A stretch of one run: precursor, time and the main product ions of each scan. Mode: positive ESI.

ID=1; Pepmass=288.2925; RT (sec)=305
(288.2915, 100)
(120.1028, 60)
(102.0890, 42)
(214.2570, 20)
(174.8962, 16)
(231.9029, 15)
(128.1361, 14)
(155.9194, 13)
(146.9276, 12)
(194.9180, 12)
$$$$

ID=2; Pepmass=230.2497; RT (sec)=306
(168.9300, 100)
(186.9326, 93)
(170.9757, 73)
(171.9295, 69)
(133.9821, 67)
(152.9048, 60)
(165.9978, 59)
(179.9061, 59)
(155.9233, 58)
(204.9039, 58)
$$$$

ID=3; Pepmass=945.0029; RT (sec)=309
(945.0098, 100)
(618.2648, 70)
(892.5935, 66)
(732.6961, 60)
(354.1717, 56)
(812.5958, 56)
(830.6794, 56)
(187.1421, 49)
(695.2302, 46)
(169.0761, 44)
$$$$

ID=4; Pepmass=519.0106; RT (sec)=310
(409.1672, 100)
(507.5045, 48)
(451.5017, 40)
(127.0839, 36)
(444.3120, 35)
(447.8723, 34)
(410.1660, 33)
(440.3398, 33)
(395.4877, 33)
(478.8065, 32)
$$$$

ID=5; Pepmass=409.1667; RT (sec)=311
(409.1650, 100)
(289.1050, 11)
(320.8906, 9)
(352.8698, 6)
(218.9007, 6)
(196.9935, 6)
(334.8625, 6)
(313.3594, 6)
(158.9359, 5)
(320.8514, 5)
$$$$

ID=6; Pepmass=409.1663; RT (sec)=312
(409.1648, 100)
(314.8525, 45)
(334.8799, 40)
(368.8961, 40)
(352.8809, 34)
(353.8684, 34)
(332.8748, 33)
(365.8610, 30)
(312.9298, 30)
(242.9248, 27)
$$$$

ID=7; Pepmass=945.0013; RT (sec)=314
(944.9983, 100)
(660.7258, 64)
(677.3269, 58)
(785.5869, 53)
(329.0813, 51)
(342.1994, 51)
(524.7986, 50)
(692.9756, 50)
(808.1653, 48)
(828.2319, 48)
$$$$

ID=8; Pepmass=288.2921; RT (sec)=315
(106.0875, 100)
(288.2908, 33)
(160.9242, 20)
(227.9106, 17)
(185.9059, 17)
(201.0816, 17)
(207.9395, 15)
(277.9105, 15)
(222.9129, 15)
(237.9333, 15)
$$$$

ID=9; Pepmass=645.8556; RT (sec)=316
(644.0125, 100)
(529.4776, 49)
(215.1479, 41)
(573.2424, 36)
(483.7970, 35)
(500.4008, 35)
(437.1940, 35)
(438.2291, 34)
(512.0744, 32)
(233.1563, 31)
$$$$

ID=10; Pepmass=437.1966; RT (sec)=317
(437.1973, 100)
(312.8383, 23)
(229.0055, 19)
(390.3755, 19)
(281.8893, 18)
(332.9048, 18)
(330.3823, 18)
(366.8605, 18)
(423.3877, 17)
(365.2993, 17)
$$$$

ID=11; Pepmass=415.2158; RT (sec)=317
(119.0855, 100)
(135.0843, 81)
(115.0587, 41)
(259.0998, 41)
(302.1630, 41)
(261.8911, 40)
(321.3649, 40)
(284.8799, 38)
(320.8407, 38)
(339.2165, 38)
$$$$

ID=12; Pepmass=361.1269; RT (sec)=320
(256.0041, 100)
(320.8999, 71)
(352.1446, 67)
(310.9179, 61)
(196.1062, 56)
(196.0338, 56)
(260.9126, 52)
(188.1072, 49)
(269.9297, 49)
(341.3936, 49)
$$$$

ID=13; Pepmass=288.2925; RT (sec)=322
(288.2893, 100)
(270.2828, 72)
(106.0877, 65)
(247.9304, 32)
(213.9440, 31)
(192.9226, 29)
(230.9341, 29)
(194.8958, 28)
(198.9116, 27)
(234.9385, 27)
$$$$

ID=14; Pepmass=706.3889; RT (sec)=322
(644.0150, 100)
(299.1763, 67)
(186.0892, 52)
(534.7847, 47)
(560.4350, 47)
(700.7142, 47)
(341.1951, 46)
(596.7946, 44)
(158.0940, 42)
(229.1519, 39)
$$$$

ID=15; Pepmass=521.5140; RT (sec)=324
(121.1028, 100)
(367.7301, 95)
(246.1537, 87)
(445.0044, 85)
(416.3369, 84)
(339.0846, 81)
(327.7541, 80)
(441.8403, 77)
(442.8381, 77)
(451.4742, 77)
$$$$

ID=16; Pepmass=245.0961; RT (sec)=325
(230.9352, 100)
(239.9413, 74)
(221.2567, 36)
(121.0262, 35)
(200.8869, 35)
(201.9291, 35)
(183.9487, 34)
(231.9665, 34)
(177.9255, 34)
(212.9217, 34)
$$$$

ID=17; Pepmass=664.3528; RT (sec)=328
(215.1418, 100)
(187.1445, 92)
(343.1996, 67)
(197.1360, 50)
(578.3140, 35)
(511.4351, 34)
(517.2892, 34)
(601.7151, 32)
(101.0740, 30)
(278.1328, 29)
$$$$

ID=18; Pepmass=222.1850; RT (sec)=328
(176.9823, 100)
(116.9307, 87)
(122.9506, 61)
(101.9491, 40)
(164.9296, 39)
(182.9352, 39)
(154.9443, 38)
(150.1341, 36)
(165.9465, 35)
(192.9806, 35)
$$$$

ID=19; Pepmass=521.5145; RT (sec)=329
(442.4973, 100)
(392.8883, 68)
(395.4824, 58)
(451.4763, 54)
(451.9966, 53)
(456.7920, 53)
(361.8877, 50)
(428.3572, 50)
(480.9908, 50)
(135.1202, 48)
$$$$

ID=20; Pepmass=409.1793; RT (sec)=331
(409.1823, 100)
(352.8803, 20)
(334.8684, 15)
(274.8863, 14)
(316.8565, 14)
(370.8922, 14)
(342.8845, 13)
(323.8099, 12)
(336.8893, 12)
(329.8399, 11)
$$$$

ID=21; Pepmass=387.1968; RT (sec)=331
(175.0168, 100)
(331.1342, 46)
(275.0717, 33)
(231.0787, 26)
(147.1183, 16)
(176.0215, 14)
(101.0609, 13)
(227.0519, 12)
(276.0788, 11)
(332.1361, 11)
$$$$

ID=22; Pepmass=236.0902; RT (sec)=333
(200.9480, 100)
(192.9404, 71)
(167.0713, 70)
(107.0822, 64)
(99.9885, 59)
(135.0826, 57)
(191.9410, 57)
(198.9246, 57)
(215.0720, 57)
(200.9292, 54)
$$$$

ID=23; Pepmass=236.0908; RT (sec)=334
(218.9390, 100)
(135.0786, 83)
(200.9464, 72)
(107.0842, 68)
(177.8989, 62)
(161.9230, 55)
(144.9337, 53)
(183.9568, 53)
(183.9325, 52)
(194.9124, 52)
$$$$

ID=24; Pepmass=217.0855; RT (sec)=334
(146.9928, 100)
(137.9690, 60)
(192.0169, 55)
(194.9513, 55)
(174.9699, 55)
(125.9378, 50)
(138.9338, 46)
(200.9462, 45)
(112.9888, 45)
(176.9314, 45)
$$$$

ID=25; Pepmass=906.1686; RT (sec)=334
(229.1579, 100)
(739.8080, 46)
(832.7226, 46)
(614.7563, 45)
(482.8519, 44)
(299.1769, 41)
(814.7075, 41)
(438.0708, 40)
(171.1147, 39)
(607.3026, 38)
$$$$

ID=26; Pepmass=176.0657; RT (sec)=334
(121.0306, 100)
(149.0581, 85)
(156.9624, 55)
(122.9465, 51)
(134.9391, 49)
(158.9720, 47)
(152.9526, 39)
(115.9712, 36)
(167.0379, 35)
(133.9821, 33)
$$$$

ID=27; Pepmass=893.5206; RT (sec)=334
(229.1544, 100)
(700.4034, 44)
(230.1786, 39)
(635.3248, 37)
(598.3773, 34)
(342.2289, 32)
(548.2801, 32)
(792.6478, 32)
(583.3454, 32)
(583.3839, 32)
$$$$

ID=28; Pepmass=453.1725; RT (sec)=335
(453.1742, 100)
(341.2333, 77)
(390.8475, 66)
(384.8313, 64)
(370.8854, 62)
(201.0393, 61)
(250.1037, 58)
(359.8952, 58)
(326.2354, 57)
(203.0336, 56)
$$$$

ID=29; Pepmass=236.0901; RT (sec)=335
(110.9767, 100)
(135.0827, 67)
(107.0874, 51)
(98.9745, 42)
(124.9923, 35)
(233.0558, 35)
(156.0412, 34)
(157.9614, 33)
(192.0473, 33)
(209.9571, 31)
$$$$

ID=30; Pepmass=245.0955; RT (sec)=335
(107.0868, 100)
(135.0810, 98)
(110.9771, 56)
(98.9764, 50)
(119.0863, 33)
(136.9893, 28)
(96.0230, 24)
(155.0044, 23)
(172.0660, 15)
(173.0126, 14)
$$$$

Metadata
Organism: Homo sapiens
Mass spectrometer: maXis
Preparation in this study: Sputum extracted sequentially with ethyl acetate then methanol, dried, redissolved in methanol. Bruker maXis qTOF, water/acetonitrile gradient with 0.1% formic acid, positive mode data-dependent MS/MS.
Sample: method: maXis qTOF, positive mode; material: sputum; clinical group: cystic fibrosis; extract: ethyl acetate then methanol
Title: 4y longitudinal
Tags: cystic fibrosis, sputum
